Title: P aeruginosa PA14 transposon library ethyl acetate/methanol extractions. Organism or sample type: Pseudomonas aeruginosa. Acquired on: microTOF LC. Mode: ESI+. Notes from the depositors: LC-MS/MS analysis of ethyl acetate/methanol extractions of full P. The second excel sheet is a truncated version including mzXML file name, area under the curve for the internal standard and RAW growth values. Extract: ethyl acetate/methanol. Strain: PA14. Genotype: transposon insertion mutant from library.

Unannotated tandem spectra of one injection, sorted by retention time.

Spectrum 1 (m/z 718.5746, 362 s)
577.522	100
578.521	20
265.258	20
575.501	18
576.505	12
311.248	11
385.296	9
109.104	9
223.205	8
239.243	8
158.966	8
282.281	7
359.277	7
579.525	7

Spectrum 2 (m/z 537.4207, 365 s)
369.208	100
340.321	59
247.055	40
328.218	37

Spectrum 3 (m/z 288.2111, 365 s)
286.182	100
186.056	51
175.062	27
188.069	14
189.075	14
146.057	10
147.066	9
187.057	9
159.067	7
170.100	7
142.060	6
183.143	6
134.062	5
176.080	5

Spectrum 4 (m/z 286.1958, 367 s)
186.057	100
175.067	84
188.069	41
200.071	20
187.059	18
159.070	18
146.061	17
214.092	15
176.070	14
201.086	12
143.072	12
147.071	12
189.077	12
250.150	11

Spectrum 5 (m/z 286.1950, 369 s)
186.058	100
175.064	97
176.064	28
147.065	25
146.063	19
269.116	17
241.001	14
188.071	12
177.070	12
184.067	11
159.074	11
270.100	11
187.058	10
202.090	10

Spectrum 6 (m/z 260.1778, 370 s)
175.063	100
159.071	31
133.053	14
188.081	11
120.085	10
148.070	10
134.062	9
105.035	8
146.064	8
147.063	8
177.078	8
171.976	7
244.168	7
258.151	6

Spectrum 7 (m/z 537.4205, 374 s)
340.317	100
369.212	98
145.015	62
258.157	57
406.358	57
532.544	51
341.325	45
489.458	43
295.223	40

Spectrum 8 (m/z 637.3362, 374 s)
581.244	100
525.183	38
393.085	38
582.245	36
337.027	31
469.108	15
526.197	11
147.122	10
163.018	8
395.079	7
239.046	6
527.185	6
338.022	6
376.861	6

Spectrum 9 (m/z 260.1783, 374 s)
175.067	100
186.061	81
188.066	63
147.068	58
160.069	54
202.103	52
130.063	50
145.099	50
133.060	48
176.071	40
159.075	38
258.177	37

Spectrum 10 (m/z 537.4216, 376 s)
369.200	100
438.220	45
370.208	43
181.147	37
144.026	36
160.021	36
237.148	36
341.325	34
270.194	26
260.158	25
294.303	23
534.508	22
494.264	20
535.873	20

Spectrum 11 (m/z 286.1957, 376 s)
186.056	100
175.065	88
146.066	20
176.068	20
198.096	19
177.078	16
174.069	14
202.090	13
189.082	10
220.074	10
187.058	9
247.095	9
188.057	9
200.954	9

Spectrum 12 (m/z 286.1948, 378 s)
186.054	100
175.063	50
272.201	19
174.058	17
198.082	14
146.058	14
202.090	13
201.077	12
147.071	12
173.064	10
176.062	9
187.063	9
200.080	8
203.092	8

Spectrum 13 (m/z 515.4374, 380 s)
143.019	100
89.006	27
145.007	20
115.026	17
87.029	14
73.028	12
71.086	11
324.304	10
368.360	9
210.156	9
478.173	8
123.023	8
168.889	8
90.015	8

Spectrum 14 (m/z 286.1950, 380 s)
186.056	100
175.062	93
188.070	53
159.071	26
147.070	24
187.057	21
172.076	20
272.205	14
160.110	12
189.091	12
176.079	11
190.082	11
216.102	11
196.078	11

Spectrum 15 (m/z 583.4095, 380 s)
437.324	100
385.215	54
187.051	28
438.336	26
324.235	19
211.127	18
239.161	17
296.210	17
386.208	17
394.333	17
274.191	17
421.465	17
581.022	16
325.108	15

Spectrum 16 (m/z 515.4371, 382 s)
143.017	100
89.007	27
115.026	23
257.251	20
161.027	17
105.005	14
258.157	10
239.239	10
259.080	10
290.348	10
133.031	9
301.211	9
85.096	8
151.142	8

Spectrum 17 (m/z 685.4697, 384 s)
161.128	100
495.228	59
497.277	59
305.240	57
539.257	41

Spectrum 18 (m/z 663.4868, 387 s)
495.269	100
439.201	61
551.333	36
383.142	29
607.398	23
497.265	19
496.267	19
382.187	18
552.324	18
553.364	18
661.498	15
288.991	13
608.403	13
307.125	11

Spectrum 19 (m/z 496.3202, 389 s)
180.068	100
226.119	86
331.227	86
269.117	78
345.341	65
455.262	65
406.307	54

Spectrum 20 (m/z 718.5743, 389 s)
577.524	100
578.528	52
576.519	22
314.281	21
239.239	20
575.501	19
265.255	18
308.291	14
411.178	13
282.276	13
109.102	12
311.249	11
331.831	11
339.285	11

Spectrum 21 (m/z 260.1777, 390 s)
175.063	100
188.073	56
187.063	50
176.066	30
146.061	29
110.091	28
158.052	23
159.071	23
186.070	18
147.076	15

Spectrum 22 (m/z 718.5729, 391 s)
577.519	100
578.524	27
265.259	22
575.500	16
579.536	13
217.886	12
363.240	11
167.137	10
576.498	10
247.225	10
207.072	9
321.269	9
454.283	8
385.773	8

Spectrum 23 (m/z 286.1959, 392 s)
175.064	100
186.056	90
146.060	76
188.069	68
187.063	40
198.096	31
284.286	28
130.063	20
189.081	20
193.064	18
119.075	17
200.090	16
242.249	16
160.077	14

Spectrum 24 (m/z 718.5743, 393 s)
577.517	100
578.526	24
123.120	17
313.277	16
579.521	14
282.294	14
575.505	12
239.245	11
576.521	11
339.288	10
503.489	8
107.083	7
314.281	6
419.282	6

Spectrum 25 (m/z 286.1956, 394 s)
186.055	100
175.064	43
200.072	28
188.073	26
174.055	24
201.080	24
146.057	18
172.076	17
189.072	16
284.298	16
147.067	16
215.100	12
130.034	11
258.146	10

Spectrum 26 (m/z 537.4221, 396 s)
369.209	100
260.160	90
363.165	42
494.391	42
150.054	41
321.234	41
479.273	35
115.027	34
518.400	34
535.336	34
438.246	30
215.109	28
221.096	28
389.184	27

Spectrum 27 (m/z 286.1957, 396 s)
175.061	100
186.055	53
188.075	32
174.061	26
146.058	23
176.065	20
187.055	15
200.069	12
159.068	12
198.091	12
147.074	11
202.088	11
183.065	10
173.055	10

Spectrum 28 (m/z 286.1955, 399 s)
186.056	100
188.073	55
175.070	52
174.056	35
159.071	26
146.054	22
147.066	19
284.326	19
201.080	17
144.049	15
171.057	12
187.064	12
202.083	12
196.077	11

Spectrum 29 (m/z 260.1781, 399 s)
175.066	100
186.061	35
202.085	32
147.071	30
146.063	28
183.074	21
188.071	19
184.075	15
203.092	14
189.081	14
258.143	14
187.062	13
176.062	12

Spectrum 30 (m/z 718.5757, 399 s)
577.521	100
578.529	44
575.500	25
93.076	19
339.298	14
579.509	13
81.070	12
265.247	11
407.137	11
95.085	10
121.093	10
191.111	10
239.233	10
148.062	9

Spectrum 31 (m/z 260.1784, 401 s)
175.063	100
176.067	58
146.055	33
160.069	33
188.072	33
159.071	32
190.087	22
217.077	20
147.069	18
245.135	18
253.265	17
129.069	11

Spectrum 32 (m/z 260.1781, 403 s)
175.063	100
186.051	38
176.066	31
189.064	20
147.069	18
188.072	16
146.068	15
130.063	15
159.082	13
174.055	13
200.106	12
136.077	11

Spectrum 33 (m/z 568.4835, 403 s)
368.351	100
369.356	32
525.308	24
566.428	24
511.280	18
566.563	17
526.319	16
311.312	15
512.267	15
239.174	13
362.754	13
94.069	13
383.173	13
375.242	12

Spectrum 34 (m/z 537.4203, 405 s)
468.025	100
369.211	93
318.260	77
533.471	75
367.320	73
283.256	70
236.128	68
260.163	68
533.333	64
498.368	61
211.118	59
258.147	52
459.419	50
171.116	48

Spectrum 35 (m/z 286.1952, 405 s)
186.055	100
175.062	63
188.070	42
202.087	38
176.070	24
146.057	22
159.068	19
200.068	17
187.048	15
104.051	10
186.148	9
160.072	9
161.042	9
174.059	9

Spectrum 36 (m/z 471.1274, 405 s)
172.114	100
368.349	68
369.350	38
311.292	32
468.432	19
102.090	17
173.117	16
104.070	14
186.079	12
469.443	12
267.269	12
116.047	11
304.194	11
195.080	10

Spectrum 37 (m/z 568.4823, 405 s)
368.347	100
311.298	25
394.373	20
286.178	18
312.296	17
511.260	16
369.360	16
525.390	15
326.396	14
363.277	13
296.198	8
254.138	8
523.391	8
566.411	8

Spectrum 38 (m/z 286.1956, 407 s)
175.061	100
186.057	95
188.070	49
146.060	39
174.055	27
187.061	26
176.064	23
162.059	17
159.071	17
202.090	17
189.081	16
147.067	14
200.069	12
183.081	10

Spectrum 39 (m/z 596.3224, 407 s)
497.280	100
510.233	49
133.097	43
286.170	39
423.324	35
260.157	32
340.324	32
312.239	31
288.201	30
482.278	30
268.175	27
340.195	26
394.243	25
311.271	23

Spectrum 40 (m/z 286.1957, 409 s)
186.058	100
175.062	67
188.069	25
147.067	14
172.076	13
202.088	12
146.060	11
159.063	9
162.055	9
185.072	9
231.043	8
268.166	8
160.037	8
272.189	7

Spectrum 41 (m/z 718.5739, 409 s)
577.517	100
578.525	44
579.514	15
282.290	12
576.493	12
165.166	11
575.510	10
150.140	8
179.188	8
641.209	8
135.112	8
82.072	7
237.207	6
265.249	6

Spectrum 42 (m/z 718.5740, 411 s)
577.520	100
578.525	35
239.242	15
575.504	13
579.532	11
313.280	10
282.278	8
339.286	8
264.193	7
95.088	6
81.070	6
107.089	6
85.102	5
149.135	5

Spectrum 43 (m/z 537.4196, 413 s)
260.168	100
535.300	72
190.091	57
369.218	57
493.357	51
365.392	43
205.095	39
286.181	39
499.720	36
192.064	34
179.102	31
452.206	31
287.195	30

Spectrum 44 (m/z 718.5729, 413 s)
577.521	100
578.523	36
575.507	22
579.524	15
81.070	13
239.238	12
282.282	12
265.253	12
111.117	8
580.519	6
313.313	6
583.696	6
97.104	6
435.076	6

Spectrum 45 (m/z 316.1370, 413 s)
314.215	100
186.061	20
105.067	14
175.062	14
172.076	12
232.051	12
141.043	11
188.064	11
176.070	10
183.065	9
160.069	9
174.055	9
115.032	8
214.091	8

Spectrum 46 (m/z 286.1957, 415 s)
186.054	100
175.064	38
188.069	36
147.071	14
146.063	13
174.055	12
187.059	9
200.071	8
91.052	8
189.076	8
201.084	7
162.055	6
105.034	6
202.098	6

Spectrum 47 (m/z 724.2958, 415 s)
683.229	100
684.233	31
685.228	25
669.189	14
667.197	11
686.240	10
359.043	7
223.048	6
722.352	5
417.110	5
333.053	5
349.066	5
668.207	5
415.109	5

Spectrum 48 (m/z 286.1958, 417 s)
186.055	100
175.064	74
188.070	27
187.054	25
146.066	18
200.070	10
132.040	8
176.062	7
172.075	7
189.073	7
198.091	7
208.874	7
104.051	6
147.071	6

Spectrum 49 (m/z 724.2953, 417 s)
683.232	100
685.235	49
684.231	41
667.214	17
359.041	8
383.073	7
721.349	7
685.442	7
415.116	7
669.207	6
361.041	6
369.069	6
433.124	6
668.196	5

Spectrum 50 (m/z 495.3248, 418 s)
453.319	100
396.373	89
268.155	76
408.314	71
493.330	71
240.240	68
492.255	66
472.337	61
482.083	58
482.251	55
293.179	53

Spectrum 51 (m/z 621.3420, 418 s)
509.187	100
223.052	96
279.113	38
453.126	36
335.183	31
147.118	20
510.190	18
280.115	15
336.182	15
397.061	12
213.138	12
281.126	12
297.119	12
271.206	11

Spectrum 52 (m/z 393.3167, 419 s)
149.024	100
150.024	14
149.127	10
259.234	9
281.165	6
121.031	6
177.164	5
185.107	5
238.101	5

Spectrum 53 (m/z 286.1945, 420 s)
175.066	100
186.056	90
176.078	29
188.077	28
147.070	24
146.063	22
159.071	15
187.057	14
189.073	12
174.052	12
201.086	11
185.957	10
230.105	9
212.073	9

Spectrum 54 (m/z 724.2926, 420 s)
683.237	100
685.228	61
684.236	26
667.204	17
686.231	12
359.046	10
669.203	9
335.030	7
399.086	6
351.050	6
415.111	6
226.954	6
361.038	5
417.105	5

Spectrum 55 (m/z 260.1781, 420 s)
175.062	100
188.070	32
189.073	19
147.063	16
174.055	16
258.160	15
161.047	15
190.083	11
186.079	9
187.054	9
215.091	8
163.051	8
177.121	8
202.095	8

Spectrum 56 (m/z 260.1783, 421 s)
175.064	100
147.067	15
188.073	15
159.071	13
146.055	11
258.147	9
186.053	8
145.053	8
157.052	7
198.091	7
200.106	7
173.090	7
185.072	6
177.062	6

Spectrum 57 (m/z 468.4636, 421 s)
368.354	100
311.301	64
312.291	22
328.329	18
369.357	16
86.098	9
102.094	7
298.243	7
172.115	7
116.048	6
123.122	6
184.171	5
315.186	5
303.072	4

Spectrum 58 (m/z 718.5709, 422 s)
577.522	100
578.519	47
265.264	14
308.295	11
579.531	11
99.118	10
313.277	10
430.318	9
149.135	9
339.290	8
381.321	8
237.217	7
283.278	7
184.067	6

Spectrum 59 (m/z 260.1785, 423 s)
175.062	100
176.064	35
146.065	29
186.055	26
188.071	25
201.081	22
159.071	21
183.083	14
147.067	14
160.072	13
118.062	13
196.087	13
79.051	11
144.080	10

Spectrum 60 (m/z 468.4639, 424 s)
368.352	100
311.303	43
312.292	31
369.367	21
172.117	17
102.090	9
313.302	8
328.315	8
465.366	8
368.225	7
84.085	7
329.327	7
139.150	7
370.360	7
